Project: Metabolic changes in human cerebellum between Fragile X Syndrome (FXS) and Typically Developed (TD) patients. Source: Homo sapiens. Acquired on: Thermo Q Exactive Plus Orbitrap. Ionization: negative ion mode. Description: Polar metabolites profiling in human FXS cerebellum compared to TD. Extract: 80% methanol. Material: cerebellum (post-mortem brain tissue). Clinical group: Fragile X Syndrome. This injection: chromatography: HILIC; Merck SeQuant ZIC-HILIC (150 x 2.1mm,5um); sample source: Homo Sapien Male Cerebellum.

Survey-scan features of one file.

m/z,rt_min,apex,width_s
232.084,5.18,2.0e4,4
230.068,5.18,1.9e4,4
99.924,5.21,8.1e4,66
116.929,5.21,7.7e4,7
138.066,5.21,7.5e4,15
71.012,5.21,6.5e4,23
127.050,5.21,2.8e4,13
173.117,5.21,2.5e4,9
116.923,5.21,2.5e4,7
183.138,5.21,1.9e4,22
469.190,5.21,1.7e4,12
87.007,5.23,1.4e5,16
114.018,5.23,7.6e4,16
187.041,5.23,3.1e4,9
143.034,5.23,2.6e4,25
147.027,5.23,2.1e4,25
337.050,5.23,1.7e4,31
241.084,5.24,2.3e4,7
131.089,5.26,1.2e5,6
203.103,5.26,3.5e4,26
269.024,5.26,3.5e4,26
97.028,5.26,3.2e4,10
101.034,5.26,1.8e4,16
171.946,5.28,3.8e4,12
219.991,5.28,3.2e4,19
107.049,5.28,2.6e4,25
250.037,5.28,2.4e4,5
89.021,5.31,1.5e5,7
115.919,5.31,9.4e4,18
89.028,5.31,6.1e4,10
230.012,5.31,5.0e4,7
204.017,5.31,4.9e4,13
248.007,5.31,4.3e4,12
89.015,5.31,4.0e4,13
186.022,5.31,2.2e4,9
146.045,5.31,2.0e4,12
82.960,5.31,1.8e4,16
100.932,5.33,9.0e4,10
234.838,5.33,6.1e4,189
317.102,5.33,2.6e4,9
166.957,5.33,2.1e4,12
131.083,5.33,1.8e4,6
90.932,5.36,1.7e5,92
215.064,5.36,3.9e4,10
103.014,5.36,3.3e4,15
131.070,5.36,2.6e4,58
207.138,5.36,2.3e4,38
182.854,5.36,2.2e4,25
156.066,5.36,2.1e4,10
124.000,5.36,1.9e4,34
90.922,5.38,1.4e5,34
169.086,5.38,2.1e4,20
168.102,5.38,2.0e4,28
162.913,5.40,4.6e4,22
159.918,5.40,3.0e4,13
213.143,5.40,2.0e4,7
244.897,5.43,4.0e4,9
214.898,5.43,3.1e4,20
160.051,5.43,2.3e4,10
138.019,5.43,2.2e4,37
106.917,5.43,1.8e4,16
128.034,5.45,7.4e4,22
243.899,5.45,6.3e4,9
245.895,5.45,4.0e4,7
137.891,5.45,2.6e4,22
251.032,5.45,1.8e4,20
294.831,5.46,1.8e4,16
90.932,5.48,2.0e5,15
131.035,5.48,1.0e5,7
149.046,5.48,4.9e4,7
210.078,5.48,3.7e4,19
151.050,5.48,2.7e4,13
133.040,5.48,2.5e4,6
200.093,5.48,2.3e4,9
150.030,5.48,2.0e4,6
119.024,5.48,2.0e4,7
87.044,5.50,1.2e5,10
120.065,5.50,1.0e5,9
190.858,5.50,1.9e4,19
99.007,5.50,1.8e4,12
111.044,5.50,1.7e4,12
164.954,5.53,2.2e4,10
122.032,5.53,2.0e4,16
184.097,5.55,4.7e4,16
116.931,5.57,2.5e4,10
196.072,5.57,2.1e4,15
213.143,5.57,2.0e4,12
194.876,5.57,1.9e4,7
424.178,5.57,1.8e4,88
226.844,5.57,1.8e4,13
328.016,5.60,4.5e4,202
123.019,5.60,2.8e4,7
139.006,5.60,2.6e4,7
164.046,5.60,2.3e4,12
84.008,5.62,1.8e5,13
116.034,5.62,2.3e4,16
93.008,5.62,2.3e4,9
230.012,5.62,2.2e4,13
207.138,5.62,2.1e4,29
150.001,5.62,1.9e4,19
121.028,5.65,1.9e5,16
129.037,5.65,1.9e5,9
317.008,5.65,5.5e4,12
119.034,5.65,5.0e4,13
289.056,5.65,3.8e4,12
148.042,5.67,8.7e4,6
136.050,5.67,8.2e4,15
150.016,5.67,6.9e4,13
131.035,5.67,6.8e4,6
225.966,5.67,2.8e4,12
133.065,5.67,1.9e4,16
268.077,5.70,6.3e4,15
190.009,5.70,2.7e4,10
176.056,5.70,2.3e4,19
136.918,5.70,2.0e4,12
186.114,5.70,1.9e4,22
165.990,5.70,1.8e4,7
228.960,5.72,4.4e4,12
82.953,5.72,2.5e4,15
143.034,5.72,2.3e4,7
120.065,5.75,1.1e5,22
213.012,5.75,5.6e4,15
178.071,5.75,2.1e4,7
90.932,5.77,1.6e5,9
156.066,5.77,2.4e4,22
201.113,5.77,2.1e4,22
100.003,5.77,2.0e4,13
147.027,5.77,2.0e4,7
265.964,5.77,1.8e4,10
240.143,5.77,1.7e4,6
91.029,5.79,1.0e5,7
105.045,5.79,9.1e4,12
147.067,5.79,7.8e4,12
175.062,5.79,7.1e4,20
122.035,5.79,6.9e4,23
100.932,5.79,6.7e4,22
172.062,5.79,5.9e4,19
144.056,5.79,5.5e4,9
198.078,5.79,5.4e4,22
213.089,5.79,4.4e4,10
146.071,5.79,4.2e4,22
160.051,5.79,4.2e4,7
225.089,5.79,4.1e4,4
190.073,5.79,3.8e4,7
166.061,5.79,3.1e4,25
164.082,5.79,3.0e4,7
219.991,5.79,2.6e4,34
136.996,5.79,2.3e4,51
74.990,5.79,2.1e4,15
108.055,5.79,2.0e4,19
241.084,5.79,2.0e4,6
230.104,5.79,1.9e4,10
150.030,5.79,1.9e4,16
229.084,5.79,1.8e4,6
133.991,5.82,1.9e5,63
133.051,5.82,9.3e4,12
158.046,5.82,3.6e4,9
146.035,5.82,3.5e4,9
247.969,5.82,3.4e4,8
150.039,5.82,3.3e4,13
123.019,5.82,2.5e4,16
183.102,5.82,2.0e4,10
161.082,5.82,2.0e4,7
203.979,5.82,2.0e4,7
111.044,5.82,1.8e4,7
131.035,5.84,1.6e5,10
157.051,5.84,1.6e5,10
130.040,5.84,1.2e5,10
186.078,5.84,1.2e5,23
134.035,5.84,1.2e5,12
121.051,5.84,9.6e4,31
189.077,5.84,6.2e4,29
254.015,5.84,5.8e4,23
202.073,5.84,5.8e4,9
177.077,5.84,5.2e4,10
138.066,5.84,4.0e4,12
233.021,5.84,3.9e4,10
225.064,5.84,3.9e4,12
228.089,5.84,3.8e4,4
201.077,5.84,3.7e4,9
212.094,5.84,3.6e4,9
93.008,5.84,3.4e4,10
200.093,5.84,3.2e4,9
174.066,5.84,2.7e4,9
169.086,5.84,2.5e4,34
85.998,5.84,2.2e4,22
226.109,5.84,2.1e4,6
151.050,5.84,1.9e4,15
245.078,5.84,1.8e4,15
90.932,5.87,2.0e5,6
149.046,5.87,6.5e4,15
140.071,5.87,4.2e4,209
249.055,5.87,2.7e4,14
93.000,5.87,2.4e4,45
200.173,5.87,2.3e4,13
139.006,5.87,2.2e4,9
84.008,5.89,1.7e5,12
122.024,5.89,2.7e4,44
221.974,5.89,2.6e4,12
277.013,5.89,2.6e4,10
